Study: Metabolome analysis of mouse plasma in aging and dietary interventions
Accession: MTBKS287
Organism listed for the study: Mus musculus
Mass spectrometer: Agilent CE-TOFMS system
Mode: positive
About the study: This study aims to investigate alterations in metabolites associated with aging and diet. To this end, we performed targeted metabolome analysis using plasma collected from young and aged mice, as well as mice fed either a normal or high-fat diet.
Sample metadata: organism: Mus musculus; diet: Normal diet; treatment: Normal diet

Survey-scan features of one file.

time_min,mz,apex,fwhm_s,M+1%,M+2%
30.45,68.022,3.9e3,10,-,-
30.45,137.032,2.3e3,25,-,-
30.45,197.229,2.3e3,14,-,-
30.46,66.823,3.7e3,10,-,-
30.46,66.893,3.5e3,9,-,-
30.47,66.380,6.2e3,11,-,-
30.47,67.361,2.3e3,4,-,-
30.48,165.015,2.6e3,38,-,-
30.49,164.985,2.3e3,38,-,-
30.51,66.230,8.1e3,7,-,-
30.51,153.035,7.0e3,4,-,-
30.51,66.804,3.6e3,7,-,-
30.51,182.033,3.4e3,33,-,-
30.51,267.235,2.2e3,10,-,-
30.51,197.224,2.2e3,6,-,-
30.52,107.069,3.8e3,12,-,-
30.52,67.271,2.8e3,5,-,-
30.53,68.017,3.9e3,3,-,-
30.53,93.053,3.4e3,11,-,-
30.54,369.295,4.4e3,3,-,-
30.54,67.380,2.5e3,6,-,-
30.55,97.216,2.2e3,6,-,-
30.56,66.029,8.5e3,6,-,-
30.57,66.728,4.2e3,7,-,-
30.57,117.010,2.6e3,7,-,-
30.59,93.049,3.6e3,12,-,-
30.61,153.031,7.5e3,14,-,-
30.62,66.475,5.4e3,6,-,-
30.63,87.081,2.8e3,5,-,-
30.64,66.922,3.3e3,5,-,-
30.65,65.996,8.8e3,8,-,-
30.65,66.230,8.1e3,11,-,-
30.65,197.229,2.4e3,16,-,-
30.66,116.991,5.1e3,7,-,-
30.66,68.017,4.2e3,6,-,-
30.67,297.245,2.6e3,11,-,-
30.67,67.342,2.5e3,9,-,-
30.67,51.105,2.3e3,19,-,-
30.68,129.029,8.4e3,56,-,-
30.68,161.059,3.2e3,113,-,-
30.68,64.909,2.2e3,7,-,-
30.71,66.024,8.6e3,11,-,-
30.71,66.333,6.5e3,16,-,-
30.72,68.021,4.0e3,13,-,-
30.72,66.898,3.4e3,7,-,-
30.72,377.330,3.1e3,117,-,-
30.73,116.996,5.0e3,8,-,-
30.73,135.028,3.5e3,7,-,-
30.74,369.302,4.6e3,48,-,-
30.74,117.006,2.9e3,9,-,-
30.75,67.002,3.2e3,5,-,-
30.79,66.207,8.5e3,5,-,-
30.79,165.063,6.6e3,17,-,-
30.82,297.245,2.7e3,9,-,-
30.84,93.050,3.5e3,23,-,-
30.85,135.024,3.6e3,19,-,-
30.85,87.081,2.7e3,38,-,-
30.86,66.253,7.5e3,7,-,-
30.86,165.059,6.7e3,4,-,-
30.86,162.991,5.0e3,34,-,-
30.86,135.028,3.5e3,37,-,-
30.87,66.884,3.4e3,4,-,-
30.87,377.330,2.8e3,4,-,-
30.87,457.346,2.5e3,6,-,-
30.87,67.370,2.3e3,4,-,-
30.93,66.258,7.3e3,4,-,-
30.93,68.018,4.1e3,15,-,-
30.95,66.343,6.1e3,6,-,-
30.95,162.996,3.4e3,8,-,-
30.95,64.923,2.3e3,4,-,-
30.95,97.203,2.3e3,14,-,-
30.96,153.031,7.7e3,8,-,-
30.96,66.371,6.4e3,5,-,-
30.96,66.446,5.7e3,4,-,-
30.98,64.017,3.1e3,65,-,-
30.99,73.061,5.6e3,8,-,-
31.02,65.991,9.0e3,4,-,-
31.02,66.024,8.6e3,9,-,-
31.02,66.672,4.5e3,6,-,-
31.03,161.059,2.9e3,23,-,-
31.05,66.545,4.9e3,5,-,-
31.07,116.986,5.0e3,11,-,-
31.07,66.738,3.8e3,5,-,-
31.07,297.239,2.8e3,37,-,-
31.08,107.069,4.0e3,25,-,-
31.08,164.985,2.4e3,5,-,-
31.09,165.058,6.8e3,11,-,-
31.11,66.978,3.2e3,7,-,-
31.11,67.295,2.7e3,6,-,-
31.13,68.022,4.0e3,4,-,-
31.15,153.031,7.4e3,10,-,-
31.15,162.996,4.2e3,3,-,-
31.15,66.983,3.2e3,6,-,-
31.15,64.979,2.8e3,9,-,-
31.16,182.033,3.4e3,22,-,-
31.16,84.962,2.4e3,18,-,-
31.17,66.550,4.9e3,6,-,-
31.18,425.213,7.0e3,72,-,-
31.18,66.390,5.9e3,7,-,-
31.18,66.427,5.8e3,3,-,-
31.19,165.009,2.5e3,5,-,-
31.22,66.757,3.8e3,6,-,-
31.23,67.195,3.1e3,5,-,-
31.26,165.063,7.5e3,69,-,-
31.26,66.324,6.5e3,5,-,-
31.26,164.985,2.5e3,17,-,-
31.26,197.229,2.3e3,11,-,-
31.27,134.039,3.2e3,522,-,-
31.28,135.024,3.6e3,13,-,-
31.28,101.009,2.7e3,79,-,-
31.28,84.959,2.5e3,25,-,-
31.28,67.370,2.4e3,7,-,-
31.31,66.230,7.8e3,15,-,-
31.31,97.203,2.5e3,4,-,-
31.32,107.073,3.2e3,4,-,-
31.32,385.291,2.8e3,111,-,-
31.33,67.190,3.1e3,5,-,-
31.33,267.229,2.3e3,29,-,-
31.35,67.026,3.3e3,27,-,-
31.36,116.986,4.9e3,11,-,-
31.37,65.986,9.0e3,7,-,-
31.37,107.069,3.8e3,34,-,-
31.39,457.346,2.6e3,5,-,-
31.39,165.015,2.6e3,17,-,-
31.39,67.323,2.5e3,9,-,-
31.39,267.235,2.4e3,18,-,-
31.41,84.963,2.3e3,5,-,-
31.44,68.072,2.4e3,9,-,-
31.46,117.009,2.7e3,3,-,-
31.46,87.081,2.4e3,7,-,-
31.48,129.033,7.5e3,7,-,-
31.48,66.469,5.5e3,6,-,-
31.49,66.253,7.6e3,7,-,-
31.49,66.955,3.2e3,5,-,-
31.49,83.149,2.5e3,9,-,-
31.53,64.017,2.7e3,9,-,-
31.55,425.220,6.9e3,13,-,-
31.55,165.008,2.5e3,6,-,-
31.55,122.059,2.4e3,226,-,-
31.56,162.991,4.6e3,30,-,-
31.56,66.625,4.4e3,5,-,-
31.56,165.015,2.7e3,5,-,-
31.58,129.029,8.0e3,11,-,-
31.59,65.996,8.8e3,6,-,-
31.59,161.059,3.1e3,70,-,-
31.61,67.271,2.9e3,9,-,-
31.63,64.980,2.7e3,7,-,-
31.64,425.213,6.3e3,7,-,-
31.65,66.879,3.5e3,11,-,-
31.65,84.077,2.3e3,91,-,-
31.66,64.019,2.7e3,12,-,-
31.67,135.028,3.5e3,15,-,-
31.67,137.032,2.3e3,47,-,-
31.71,67.323,2.5e3,3,-,-
31.72,66.662,4.4e3,5,-,-
31.73,116.986,5.5e3,5,-,-
31.73,162.996,4.1e3,5,-,-
31.74,66.446,5.3e3,7,-,-
31.75,269.089,2.7e3,15,-,-
31.75,297.245,2.4e3,8,-,-
31.76,93.053,3.2e3,7,-,-
31.76,51.106,2.4e3,81,-,-
31.78,116.996,4.9e3,4,-,-
31.78,67.002,3.1e3,3,-,-
31.78,84.963,2.2e3,13,-,-
31.81,66.230,7.9e3,7,-,-
31.81,129.033,7.7e3,11,-,-
31.81,67.025,3.3e3,9,-,-
31.81,67.512,2.2e3,6,-,-
31.82,164.985,2.5e3,33,-,-
31.83,67.238,2.7e3,5,-,-
31.83,67.493,2.3e3,7,-,-
31.84,66.521,4.9e3,4,-,-
31.85,67.233,2.9e3,7,-,-
31.86,68.023,4.0e3,8,-,-
31.86,135.024,3.7e3,13,-,-
31.86,67.200,3.2e3,5,-,-
31.86,457.353,3.2e3,237,-,-
31.88,267.228,2.4e3,27,-,-
31.89,153.035,7.0e3,3,-,-
31.89,67.418,2.4e3,7,-,-
31.92,425.213,6.3e3,9,-,-
31.92,97.172,5.5e3,133,-,-
31.93,116.997,4.9e3,5,-,-
31.95,107.073,3.6e3,8,-,-
31.95,87.081,2.6e3,23,-,-
31.96,84.959,2.4e3,23,-,-
31.97,129.033,7.5e3,10,-,-
31.97,64.980,2.7e3,10,-,-
31.99,66.540,5.1e3,6,-,-
31.99,64.914,2.3e3,9,-,-
32.01,297.239,2.8e3,17,-,-
32.01,64.016,2.8e3,13,-,-
32.01,429.320,2.3e3,125,25,-
32.02,107.069,3.4e3,7,-,-
32.03,64.849,2.2e3,4,-,-
32.04,66.988,3.1e3,7,-,-
32.05,425.213,6.3e3,7,-,-
32.05,68.021,4.3e3,11,-,-
32.06,267.235,2.2e3,11,-,-
